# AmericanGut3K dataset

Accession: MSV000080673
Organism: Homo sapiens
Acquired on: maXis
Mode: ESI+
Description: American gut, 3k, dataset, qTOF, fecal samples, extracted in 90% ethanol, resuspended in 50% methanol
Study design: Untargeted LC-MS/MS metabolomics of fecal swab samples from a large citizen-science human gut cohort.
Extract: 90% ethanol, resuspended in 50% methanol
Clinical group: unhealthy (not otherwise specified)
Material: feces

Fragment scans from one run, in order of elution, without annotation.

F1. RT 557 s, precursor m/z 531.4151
Minor (up to 25%): [282.280; 178.908; 529.379; 528.501; 96.054; 528.371; 98.983; 124.088; 295.275; 345.699; 133.089; 363.179]
Major (over 25%): [101.071; 198.911]

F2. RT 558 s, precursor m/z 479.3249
Minor (up to 25%): [267.170; 435.362; 436.362; 116.993; 431.354; 268.175; 437.366; 167.072; 263.172; 124.935; 465.370; 189.114]
Major (over 25%): [98.983; 479.322]

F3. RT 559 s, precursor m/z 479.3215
Minor (up to 25%): [479.325; 267.171; 435.360; 311.136; 436.362; 85.102; 431.359; 117.001; 432.355]
Major (over 25%): [98.984]

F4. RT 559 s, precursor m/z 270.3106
Major (over 25%): [144.102; 225.096; 210.222; 260.969; 161.960; 85.097]

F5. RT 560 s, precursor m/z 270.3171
Minor (up to 25%): [268.284; 85.102; 147.088; 251.203; 127.050; 201.027; 230.139; 86.057]
Major (over 25%): [270.317]

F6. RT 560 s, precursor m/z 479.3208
Minor (up to 25%): [267.171; 435.362; 436.360; 116.995; 268.182; 167.069; 267.132; 431.351; 469.547; 281.200; 432.374; 119.000]
Major (over 25%): [98.983; 479.326]

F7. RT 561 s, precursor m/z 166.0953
Minor (up to 25%): [148.087; 125.069; 128.059; 147.094; 108.080; 123.091; 139.087]
Major (over 25%): [166.096; 124.085]

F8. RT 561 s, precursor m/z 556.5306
Minor (up to 25%): [554.431; 270.280; 126.066; 177.114; 554.510; 280.265; 554.253; 261.173; 536.500; 516.329]
Major (over 25%): [124.085; 556.534; 123.092; 538.522]

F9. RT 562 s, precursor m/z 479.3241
Minor (up to 25%): [267.171; 268.173; 436.355; 116.993; 100.987; 151.074; 431.353; 432.359; 282.288; 124.941; 350.374]
Major (over 25%): [98.983; 479.323; 435.362]

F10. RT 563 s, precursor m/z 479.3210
Minor (up to 25%): [435.357; 267.171; 116.996; 436.361; 268.175; 100.988; 124.937; 431.354]
Major (over 25%): [98.984; 479.325]

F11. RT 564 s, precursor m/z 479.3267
Minor (up to 25%): [435.358; 267.173; 116.994; 124.936; 436.362; 311.134; 477.305; 477.421; 268.180; 225.829; 438.371; 431.340]
Major (over 25%): [98.983; 479.323]

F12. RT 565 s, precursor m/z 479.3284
Minor (up to 25%): [267.172; 435.359; 116.997; 124.935; 437.363; 311.138; 339.682; 436.366; 207.108]
Major (over 25%): [98.983; 479.327]

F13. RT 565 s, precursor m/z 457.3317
Major (over 25%): [455.350; 239.121; 323.145; 403.793; 297.920; 206.051; 342.083; 411.277; 442.334; 195.121; 290.184; 451.863; 187.036; 399.354]

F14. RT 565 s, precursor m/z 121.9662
Major (over 25%): [121.964; 82.063; 105.075]

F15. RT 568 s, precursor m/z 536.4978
Minor (up to 25%): [264.263; 500.486; 98.984; 519.496; 250.243; 283.287]
Major (over 25%): [101.070; 518.494; 236.236; 198.912; 282.276; 479.329; 237.244; 299.311]

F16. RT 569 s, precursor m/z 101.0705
Minor (up to 25%): [100.074; 100.987]
Major (over 25%): [101.071]

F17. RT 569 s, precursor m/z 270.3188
Minor (up to 25%): [97.097; 85.098; 142.123; 254.054; 190.136; 186.160; 107.087; 268.268; 196.087; 230.140; 242.117]
Major (over 25%): [270.316]

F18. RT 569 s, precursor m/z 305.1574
Minor (up to 25%): [133.074; 81.070; 81.035; 303.143; 212.232; 253.879; 289.123; 189.108; 113.059; 251.127]
Major (over 25%): [305.157]

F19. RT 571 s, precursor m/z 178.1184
Minor (up to 25%): [96.084; 135.088; 119.056; 160.962; 135.058; 91.052]
Major (over 25%): [178.122]

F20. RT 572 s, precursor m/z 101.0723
Minor (up to 25%): [100.077]
Major (over 25%): [101.070]

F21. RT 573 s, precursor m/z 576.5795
Minor (up to 25%): [254.249; 237.241; 224.235; 573.359; 574.362; 264.271; 140.068; 238.238; 123.124; 80.947; 235.157]
Major (over 25%): [236.237; 576.573; 558.560]

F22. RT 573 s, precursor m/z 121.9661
Minor (up to 25%): [105.067; 102.942]
Major (over 25%): [121.968]

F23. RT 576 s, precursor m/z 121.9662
Minor (up to 25%): [95.054; 118.938]
Major (over 25%): [121.964]

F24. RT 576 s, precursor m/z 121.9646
Minor (up to 25%): [122.096]
Major (over 25%): [121.965; 122.067]

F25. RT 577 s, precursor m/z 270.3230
Major (over 25%): [85.102; 86.106; 170.039; 102.091; 213.117; 231.120; 124.084; 228.256; 186.081; 230.132]

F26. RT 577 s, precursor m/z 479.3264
Minor (up to 25%): [435.357; 267.176; 311.139; 116.994; 256.262; 142.945; 124.937; 98.098; 184.888; 436.369; 468.688; 87.968]
Major (over 25%): [479.324; 98.983]

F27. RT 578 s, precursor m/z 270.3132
Minor (up to 25%): [230.144; 213.114; 85.101; 139.067; 189.123; 152.003]
Major (over 25%): [270.314]

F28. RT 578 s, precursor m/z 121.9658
Minor (up to 25%): [122.073; 121.075; 122.019; 122.053]
Major (over 25%): [121.965; 122.095]

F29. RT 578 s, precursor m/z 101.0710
Minor (up to 25%): [100.078; 101.144]
Major (over 25%): [101.070]

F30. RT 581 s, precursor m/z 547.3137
Minor (up to 25%): [545.401; 311.133; 544.516; 123.091; 532.504; 545.535; 189.124; 468.988; 169.030]
Major (over 25%): [479.326; 547.313; 250.253; 480.337; 545.356]

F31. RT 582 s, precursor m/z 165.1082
Minor (up to 25%): [148.090; 125.078; 123.093; 149.089; 109.075]
Major (over 25%): [124.086; 83.059]

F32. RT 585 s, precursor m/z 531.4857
Minor (up to 25%): [529.367; 94.986; 435.355; 298.976; 271.124; 492.041; 529.409; 394.259; 307.225; 528.395; 464.986; 101.069; 158.965]
Major (over 25%): [531.491]

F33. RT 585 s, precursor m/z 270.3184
Minor (up to 25%): [233.023; 123.085; 85.098; 230.144]
Major (over 25%): [270.315]

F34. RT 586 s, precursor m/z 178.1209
Minor (up to 25%): [91.057; 119.047; 124.084; 162.087; 150.105]
Major (over 25%): [178.122]

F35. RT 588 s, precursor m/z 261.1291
Minor (up to 25%): [175.125; 177.069; 205.104; 242.224]
Major (over 25%): [261.131]

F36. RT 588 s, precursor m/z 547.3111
Minor (up to 25%): [480.322; 545.367; 547.317; 311.139; 481.318; 544.385; 233.032; 523.841; 545.430; 250.965; 483.398; 308.962; 333.117]
Major (over 25%): [479.325]

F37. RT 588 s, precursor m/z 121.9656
Minor (up to 25%): [122.070; 122.098]
Major (over 25%): [121.965]

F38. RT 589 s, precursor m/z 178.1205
Minor (up to 25%): [120.054; 138.098; 95.087; 151.100; 135.002]
Major (over 25%): [178.121; 119.049]

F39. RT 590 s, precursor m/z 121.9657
Minor (up to 25%): [94.041; 95.061]
Major (over 25%): [121.966]

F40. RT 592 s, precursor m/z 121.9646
Minor (up to 25%): [95.086; 92.925; 103.955]
Major (over 25%): [121.966]

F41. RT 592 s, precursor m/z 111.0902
Minor (up to 25%): [79.995]
Major (over 25%): [111.090]

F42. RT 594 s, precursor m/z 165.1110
Minor (up to 25%): [125.070; 83.062; 148.087; 149.088; 147.093; 120.084; 139.127; 82.065; 121.060; 123.945; 124.053]
Major (over 25%): [165.113; 124.087]

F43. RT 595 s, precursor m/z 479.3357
Minor (up to 25%): [98.954; 116.993; 213.136; 252.872; 375.193; 437.371; 285.183; 308.959; 477.320; 157.085; 477.005]
Major (over 25%): [98.983; 311.135; 124.938]

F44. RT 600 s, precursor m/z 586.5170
Minor (up to 25%): [264.268; 82.942; 479.279; 96.073; 372.255; 326.205; 181.945; 583.399; 583.483; 190.025; 250.859; 582.873; 248.120]
Major (over 25%): [586.513]

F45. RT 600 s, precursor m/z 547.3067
Minor (up to 25%): [480.323; 264.274; 545.353; 124.937; 545.414; 177.155; 248.955; 135.103; 479.254; 81.028; 354.219; 342.079]
Major (over 25%): [479.323; 547.310]

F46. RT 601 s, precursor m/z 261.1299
Minor (up to 25%): [219.001; 90.966; 158.951; 134.096; 221.134; 259.125; 159.082]
Major (over 25%): [261.129]

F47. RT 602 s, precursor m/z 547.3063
Minor (up to 25%): [547.310; 480.331; 545.366; 545.396; 264.268; 497.319; 217.927; 479.449; 158.959; 343.224; 90.976; 477.296; 480.494]
Major (over 25%): [479.323]

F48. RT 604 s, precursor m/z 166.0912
Minor (up to 25%): [125.090; 148.085; 120.077; 84.044; 83.060; 126.075; 126.101; 148.160]
Major (over 25%): [124.086]

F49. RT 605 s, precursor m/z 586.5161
Minor (up to 25%): [415.026; 584.405; 226.953; 87.043; 252.273; 583.168; 307.146; 331.057; 159.154; 305.941; 537.121; 343.184; 559.072]
Major (over 25%): [586.516]

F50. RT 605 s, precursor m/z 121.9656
Minor (up to 25%): [98.950; 81.070]
Major (over 25%): [121.966]

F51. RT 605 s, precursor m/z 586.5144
Minor (up to 25%): [583.559; 422.261; 479.305; 544.991; 234.906; 423.724; 98.983; 168.038; 583.262; 299.319; 272.974; 375.206; 463.286]
Major (over 25%): [586.521]

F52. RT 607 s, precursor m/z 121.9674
Minor (up to 25%): [98.949; 79.053; 106.051; 103.953]
Major (over 25%): [121.966]

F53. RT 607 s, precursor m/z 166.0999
Minor (up to 25%): [84.047; 148.086; 125.075; 149.070; 108.038; 122.070]
Major (over 25%): [166.099; 124.086]

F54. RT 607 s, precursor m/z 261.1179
Major (over 25%): [90.976; 161.054; 203.095; 126.019; 216.036]

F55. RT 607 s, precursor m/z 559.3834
Minor (up to 25%): [515.326; 371.244; 515.831; 127.070; 469.317; 157.989; 513.334; 218.988; 184.978; 249.001; 525.466; 556.287]
Major (over 25%): [559.386; 124.086]

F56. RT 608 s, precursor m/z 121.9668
Minor (up to 25%): [83.059]
Major (over 25%): [121.965]

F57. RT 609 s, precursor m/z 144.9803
Minor (up to 25%): [131.961; 123.965]
Major (over 25%): [121.965; 144.981]

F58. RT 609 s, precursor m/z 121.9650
Minor (up to 25%): [80.938; 83.061; 98.952]
Major (over 25%): [121.966]

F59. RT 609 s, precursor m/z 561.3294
Minor (up to 25%): [126.064; 124.089; 425.178; 515.316; 544.061; 310.311; 273.191; 559.069; 427.277; 299.972; 222.987]
Major (over 25%): [561.323; 559.378; 559.521]

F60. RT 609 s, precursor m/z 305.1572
Minor (up to 25%): [303.149; 91.054; 285.068; 263.127; 212.233; 170.034; 191.010; 104.000; 303.226; 303.301; 168.036; 172.092]
Major (over 25%): [305.157; 190.021]

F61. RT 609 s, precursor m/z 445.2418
Minor (up to 25%): [399.231; 104.993; 329.768; 111.092; 198.018; 332.948; 442.327; 158.961; 442.302; 191.899; 128.060]
Major (over 25%): [445.241; 443.340; 443.295]

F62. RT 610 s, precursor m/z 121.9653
Minor (up to 25%): [122.072; 122.099]
Major (over 25%): [121.965]

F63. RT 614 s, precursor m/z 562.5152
Minor (up to 25%): [226.944; 561.003; 547.520; 90.977; 560.184; 450.323; 470.316; 515.304; 559.799; 310.313]
Major (over 25%): [562.519; 559.382; 559.520; 560.364]

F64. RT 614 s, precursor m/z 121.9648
Minor (up to 25%): [105.068; 108.943]
Major (over 25%): [121.966]

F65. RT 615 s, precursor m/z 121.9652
Minor (up to 25%): [106.972; 120.096]
Major (over 25%): [121.966]

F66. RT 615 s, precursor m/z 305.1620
Minor (up to 25%): [168.039; 170.029; 190.023; 165.168; 288.030; 109.053; 303.145; 80.950; 147.012; 213.237; 303.214; 151.008; 191.017]
Major (over 25%): [305.160]

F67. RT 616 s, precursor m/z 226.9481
Minor (up to 25%): [158.963; 184.205; 195.087; 159.126; 206.042]
Major (over 25%): [90.975]

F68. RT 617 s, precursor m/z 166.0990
Minor (up to 25%): [83.059; 125.074; 148.088; 84.043; 107.963; 131.074; 82.026; 126.050; 149.091; 126.089]
Major (over 25%): [166.098; 124.087]

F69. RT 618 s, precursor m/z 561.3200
Minor (up to 25%): [264.266; 519.260; 559.236; 427.148; 80.947; 495.161; 322.990; 170.030; 124.092; 227.116; 521.289]
Major (over 25%): [561.325; 559.379; 559.514]

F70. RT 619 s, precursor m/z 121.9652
Minor (up to 25%): [103.955]
Major (over 25%): [121.966]

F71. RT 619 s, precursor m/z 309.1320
Minor (up to 25%): [240.973; 262.262; 266.142; 144.098; 80.948; 167.146; 170.030; 130.065; 145.127; 267.133; 87.976; 306.971; 212.240]
Major (over 25%): [309.132]

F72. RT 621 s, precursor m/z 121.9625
Minor (up to 25%): [103.954]
Major (over 25%): [121.965]

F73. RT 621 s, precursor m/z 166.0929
Minor (up to 25%): [148.092; 84.042; 138.117; 123.088; 125.074; 149.088; 108.045; 83.058; 126.099; 150.062; 121.051]
Major (over 25%): [124.086]

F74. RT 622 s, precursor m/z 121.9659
Minor (up to 25%): [98.946]
Major (over 25%): [121.965]

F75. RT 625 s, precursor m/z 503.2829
Minor (up to 25%): [454.921; 458.283; 501.353; 457.281; 87.039; 436.004; 170.031; 456.989; 371.037; 458.182; 436.952; 459.024; 500.435]
Major (over 25%): [503.285]

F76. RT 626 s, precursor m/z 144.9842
Minor (up to 25%): [131.960; 123.966]
Major (over 25%): [121.966; 144.981]

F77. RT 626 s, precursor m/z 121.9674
Minor (up to 25%): [114.134; 95.060]
Major (over 25%): [121.965]

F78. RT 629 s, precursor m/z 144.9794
Minor (up to 25%): [131.961; 123.964; 122.969]
Major (over 25%): [121.966; 144.982]
